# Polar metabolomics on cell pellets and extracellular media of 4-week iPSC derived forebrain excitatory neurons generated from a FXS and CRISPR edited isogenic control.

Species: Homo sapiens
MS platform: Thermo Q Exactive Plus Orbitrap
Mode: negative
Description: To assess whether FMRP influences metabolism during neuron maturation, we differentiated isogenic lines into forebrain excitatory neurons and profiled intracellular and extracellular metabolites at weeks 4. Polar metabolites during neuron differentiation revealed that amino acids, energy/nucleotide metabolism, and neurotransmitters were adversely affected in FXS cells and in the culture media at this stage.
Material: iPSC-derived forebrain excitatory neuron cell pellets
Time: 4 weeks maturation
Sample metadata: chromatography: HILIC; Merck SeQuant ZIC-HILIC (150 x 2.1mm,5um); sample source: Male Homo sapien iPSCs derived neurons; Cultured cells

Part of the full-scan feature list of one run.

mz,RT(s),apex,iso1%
106.040,8,2.7e7,-
91.029,9,4.2e6,-
117.020,24,5.3e5,-
107.035,25,1.1e7,-
91.029,25,4.8e6,-
136.051,31,2.1e6,-
76.003,31,6.9e5,-
107.035,33,1.2e7,-
83.024,33,8.7e6,-
94.003,33,6.3e5,-
106.040,48,2.3e7,-
91.029,50,3.7e6,-
89.023,56,1.0e6,-
106.040,62,2.9e7,-
86.023,62,9.6e5,-
99.019,63,1.3e6,-
106.040,70,2.3e7,-
83.024,72,6.3e6,-
106.040,77,2.4e7,-
166.053,82,1.1e6,-
106.040,85,2.7e7,6
91.029,92,4.7e6,-
121.051,92,2.0e6,-
107.043,92,1.6e6,-
99.019,92,1.5e6,-
134.035,104,4.1e6,7
121.051,104,3.1e6,6
90.008,104,2.0e6,-
93.008,104,1.7e6,-
95.024,104,1.5e6,-
173.082,104,1.4e6,10
117.020,104,9.3e5,-
94.003,104,8.6e5,-
164.082,104,6.2e5,-
115.014,104,5.4e5,-
204.089,104,5.2e5,-
106.040,105,4.5e7,5
107.035,105,1.6e7,-
83.024,105,1.2e7,-
109.039,105,1.0e7,5
132.056,105,8.9e6,-
145.051,105,8.6e6,7
91.029,105,6.4e6,6
131.035,105,5.1e6,6
120.056,105,4.4e6,7
148.051,105,4.0e6,8
118.040,105,3.9e6,7
105.045,105,3.9e6,8
157.051,105,3.9e6,8
130.040,105,3.9e6,8
92.024,105,3.8e6,5
171.067,105,3.6e6,10
136.051,105,3.2e6,7
122.035,105,3.1e6,6
159.067,105,3.0e6,7
150.066,105,2.9e6,-
133.051,105,2.9e6,6
163.062,105,2.7e6,6
124.050,105,2.4e6,6
147.067,105,2.4e6,8
186.078,105,2.4e6,9
107.024,105,2.4e6,-
99.019,105,2.2e6,-
175.062,105,2.1e6,8
162.066,105,1.9e6,9
110.035,105,1.8e6,-
144.056,105,1.8e6,10
189.077,105,1.7e6,-
86.023,105,1.7e6,-
198.078,105,1.6e6,11
146.071,105,1.6e6,8
172.062,105,1.6e6,9
138.066,105,1.6e6,-
121.040,105,1.6e6,-
146.035,105,1.5e6,-
149.046,105,1.5e6,-
173.046,105,1.4e6,-
108.019,105,1.4e6,-
187.062,105,1.4e6,-
111.055,105,1.4e6,-
177.077,105,1.3e6,-
160.051,105,1.3e6,-
125.035,105,1.3e6,-
116.024,105,1.3e6,-
137.035,105,1.2e6,-
108.055,105,1.2e6,-
213.089,105,1.2e6,-
202.073,105,1.2e6,8
161.046,105,1.1e6,-
158.046,105,1.1e6,-
119.024,105,1.0e6,-
190.073,105,1.0e6,-
134.071,105,1.0e6,-
184.062,105,9.5e5,-
225.089,105,9.4e5,-
210.078,105,9.4e5,-
216.089,105,9.0e5,-
135.030,105,8.9e5,-
183.067,105,8.9e5,-
214.073,105,8.9e5,-
